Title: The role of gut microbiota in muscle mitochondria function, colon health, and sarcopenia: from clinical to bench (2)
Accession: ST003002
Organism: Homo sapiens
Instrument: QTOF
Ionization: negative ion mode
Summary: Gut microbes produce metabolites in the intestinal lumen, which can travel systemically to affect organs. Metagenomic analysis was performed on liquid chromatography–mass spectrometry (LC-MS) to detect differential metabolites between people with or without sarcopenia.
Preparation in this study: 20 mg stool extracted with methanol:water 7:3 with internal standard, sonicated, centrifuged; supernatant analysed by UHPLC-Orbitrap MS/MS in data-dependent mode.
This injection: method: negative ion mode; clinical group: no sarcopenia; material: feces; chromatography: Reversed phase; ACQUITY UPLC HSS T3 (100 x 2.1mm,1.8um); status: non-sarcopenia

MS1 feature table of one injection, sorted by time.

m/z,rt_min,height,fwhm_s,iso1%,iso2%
268.953,4.72,3.0e2,3,-,-
678.309,4.73,1.3e3,5,42,-
615.314,4.73,9.0e2,5,38,-
694.275,4.73,9.0e2,5,-,-
713.282,4.73,8.8e2,5,43,-
369.985,4.73,6.4e2,3,-,-
627.338,4.73,5.5e2,4,-,-
518.259,4.73,4.4e2,2,-,-
255.123,4.73,4.2e2,5,-,-
729.248,4.73,3.0e2,4,-,-
659.328,4.73,2.9e2,5,-,-
367.988,4.73,1.1e3,4,-,-
225.113,4.73,8.2e2,3,-,-
654.312,4.73,6.6e2,4,-,-
651.290,4.73,5.8e2,6,47,42
265.107,4.73,5.4e2,3,-,-
689.284,4.73,3.1e2,3,-,-
380.145,4.74,5.0e2,3,-,-
484.206,4.74,4.4e2,2,-,-
736.238,4.75,4.2e2,4,-,-
315.051,4.75,4.1e2,4,-,-
408.222,4.75,3.8e2,9,-,-
173.013,4.75,2.7e2,7,-,-
686.338,4.76,5.5e2,5,-,-
445.956,4.76,3.5e2,4,-,-
981.016,4.77,3.2e2,17,-,-
335.159,4.77,3.0e2,4,-,-
1087.582,4.78,1.3e3,2,59,35
618.108,4.78,7.9e2,2,-,-
433.221,4.78,4.1e2,2,-,-
343.082,4.78,3.8e2,2,-,-
189.957,4.78,3.4e2,7,-,-
187.861,4.78,2.3e2,4,-,-
345.061,4.79,1.5e3,4,27,-
516.138,4.79,7.5e2,3,-,-
515.224,4.79,6.4e2,3,-,-
578.219,4.79,6.0e2,2,-,-
479.263,4.79,5.0e2,2,-,-
505.902,4.79,3.6e2,2,-,-
531.233,4.80,7.1e2,3,-,-
291.171,4.80,6.6e2,4,-,-
913.506,4.80,6.4e2,2,-,-
408.057,4.80,5.0e2,2,-,-
347.185,4.80,2.6e2,2,-,-
355.142,4.81,1.1e3,3,-,-
441.094,4.81,1.1e3,3,-,-
357.154,4.81,8.7e2,4,-,-
384.175,4.81,8.5e2,5,-,-
417.130,4.81,5.9e2,2,-,-
443.092,4.81,4.1e2,2,-,-
359.155,4.81,3.2e2,4,-,-
377.160,4.82,4.5e2,3,-,-
134.894,4.82,3.8e2,20,-,-
307.165,4.82,3.3e2,5,-,-
271.155,4.83,6.9e2,9,-,-
500.239,4.83,3.9e2,4,-,-
213.113,4.83,3.3e2,7,-,-
419.182,4.83,2.8e2,2,-,-
317.197,4.83,6.9e2,4,-,-
317.067,4.83,3.2e2,2,-,-
309.040,4.83,2.8e2,2,-,-
470.228,4.84,1.5e3,6,-,-
238.109,4.84,7.2e2,3,-,-
125.874,4.84,4.7e2,27,-,-
243.899,4.84,4.3e2,5,-,-
122.894,4.84,3.0e2,13,-,-
160.810,4.84,2.4e2,4,-,-
351.081,4.85,5.8e2,4,-,-
427.099,4.85,4.2e2,5,-,-
391.178,4.85,3.9e2,3,-,-
177.845,4.85,2.9e2,10,-,-
439.970,4.85,2.9e2,4,-,-
113.097,4.86,6.1e2,43,-,-
473.949,4.86,5.6e2,4,-,-
343.118,4.87,7.5e2,5,-,-
115.077,4.87,5.3e2,33,-,-
103.921,4.87,2.5e2,4,-,-
358.093,4.88,5.4e2,5,-,-
437.972,4.88,4.9e2,5,-,-
350.088,4.88,3.6e2,3,-,-
166.865,4.88,2.9e2,4,-,-
453.128,4.88,9.4e2,2,-,-
281.102,4.88,8.0e2,2,-,-
475.945,4.88,6.0e2,4,-,-
395.209,4.88,4.5e2,3,-,-
222.830,4.89,5.1e2,12,-,-
486.223,4.89,4.3e2,6,-,-
471.232,4.89,4.3e2,5,-,-
257.166,4.89,3.5e2,2,-,-
505.316,4.89,3.5e2,2,-,-
295.154,4.89,3.3e2,2,-,-
371.154,4.90,5.8e2,4,-,-
465.107,4.90,5.1e2,3,-,-
162.808,4.90,2.7e2,5,-,-
297.040,4.91,4.8e2,10,-,-
355.175,4.91,2.9e2,4,-,-
198.907,4.91,2.9e2,7,-,-
281.248,4.92,3.9e2,21,-,-
514.892,4.92,3.5e2,23,-,-
179.841,4.92,3.3e2,11,-,-
110.984,4.92,2.5e2,5,-,-
409.223,4.93,5.1e2,3,-,-
139.113,4.93,5.0e2,6,-,-
313.071,4.93,4.8e2,2,-,-
249.977,4.93,3.9e2,40,-,-
875.304,4.93,1.3e3,2,45,73
173.049,4.93,1.3e3,4,-,-
551.141,4.93,1.1e3,3,-,-
138.020,4.93,9.9e2,17,-,-
489.212,4.93,5.5e2,3,-,-
475.154,4.93,4.6e2,3,-,-
599.988,4.93,4.6e2,2,-,-
175.045,4.93,3.8e2,2,-,-
553.139,4.93,3.4e2,2,-,-
158.847,4.93,2.9e2,7,-,-
597.989,4.93,2.9e2,2,-,-
535.116,4.94,1.1e3,3,27,-
522.126,4.94,1.0e3,3,44,43
295.061,4.94,8.0e2,4,-,-
407.279,4.94,5.1e2,2,-,-
495.107,4.94,3.8e2,2,-,-
509.956,4.95,1.3e3,4,21,67
545.933,4.95,7.5e2,3,-,-
547.930,4.95,6.2e2,4,-,-
499.085,4.95,5.1e2,3,-,-
283.061,4.95,4.7e2,3,-,-
203.059,4.95,3.7e2,3,-,-
173.014,4.95,3.4e2,3,-,-
623.343,4.96,1.4e3,5,44,-
483.059,4.96,5.7e2,4,-,-
272.092,4.97,7.4e2,2,-,-
421.150,4.97,3.3e2,2,-,-
347.076,4.98,1.2e3,3,-,-
407.138,4.98,1.0e3,3,-,-
514.055,4.98,8.2e2,3,-,-
512.058,4.98,8.0e2,3,-,-
473.110,4.98,5.7e2,3,-,-
612.214,4.98,3.3e2,2,-,-
387.193,4.98,1.4e3,3,-,-
409.137,4.98,3.6e2,2,-,-
164.836,4.99,1.4e3,88,-,-
491.284,4.99,4.7e2,12,-,-
389.191,4.99,4.1e2,2,-,-
413.200,5.00,6.6e2,3,-,-
287.055,5.00,6.4e2,4,-,-
503.335,5.00,3.6e2,2,-,-
119.037,5.00,2.9e2,6,-,-
173.013,5.00,2.8e2,4,-,-
391.870,5.01,1.0e3,4,-,-
447.888,5.01,3.8e2,4,-,-
415.906,5.01,3.4e2,2,-,-
299.055,5.02,8.3e2,3,-,-
241.014,5.02,3.6e2,3,-,-
259.182,5.02,2.9e2,4,-,-
591.315,5.02,2.6e2,2,-,-
435.133,5.03,7.3e2,3,-,-
391.178,5.03,5.5e2,9,-,-
589.301,5.03,4.2e2,9,-,-
317.066,5.03,6.0e2,3,-,-
183.102,5.03,5.2e2,3,-,-
383.045,5.03,4.2e2,2,-,-
325.071,5.03,3.8e2,4,-,-
158.847,5.04,3.5e2,13,-,-
357.188,5.04,2.9e2,4,-,-
297.076,5.05,9.4e2,3,-,-
300.087,5.05,7.6e2,3,-,-
445.067,5.05,6.4e2,3,-,-
485.075,5.05,6.1e2,3,-,-
472.083,5.05,4.0e2,3,-,-
673.343,5.05,3.2e2,4,-,-
547.948,5.06,1.0e3,3,-,-
549.946,5.06,1.0e3,3,-,-
501.100,5.06,7.3e2,3,-,-
409.189,5.07,1.4e3,4,-,-
371.169,5.08,4.5e2,3,-,-
222.836,5.08,3.7e2,4,-,-
245.139,5.08,3.4e2,3,-,-
273.170,5.08,7.0e2,8,-,-
401.124,5.08,5.7e2,2,-,-
268.953,5.08,3.1e2,8,-,-
277.108,5.09,8.4e2,3,-,-
513.291,5.09,2.6e2,3,-,-
179.841,5.10,4.1e2,27,-,-
415.102,5.10,3.8e2,7,-,-
450.296,5.11,6.6e2,9,-,-
269.118,5.11,5.3e2,3,-,-
213.113,5.11,4.0e2,20,-,-
281.248,5.11,3.7e2,16,-,-
565.321,5.11,2.7e2,2,-,-
437.972,5.12,1.1e3,3,-,-
411.075,5.12,5.2e2,2,-,-
229.144,5.12,5.1e2,62,-,-
241.144,5.12,4.1e2,29,-,-
473.948,5.12,1.1e3,4,-,-
475.945,5.12,1.1e3,3,-,-
427.100,5.12,8.8e2,4,-,-
359.170,5.12,8.7e2,3,-,-
439.968,5.12,6.1e2,3,-,-
463.208,5.12,3.7e2,3,-,-
170.885,5.12,3.5e2,5,-,-
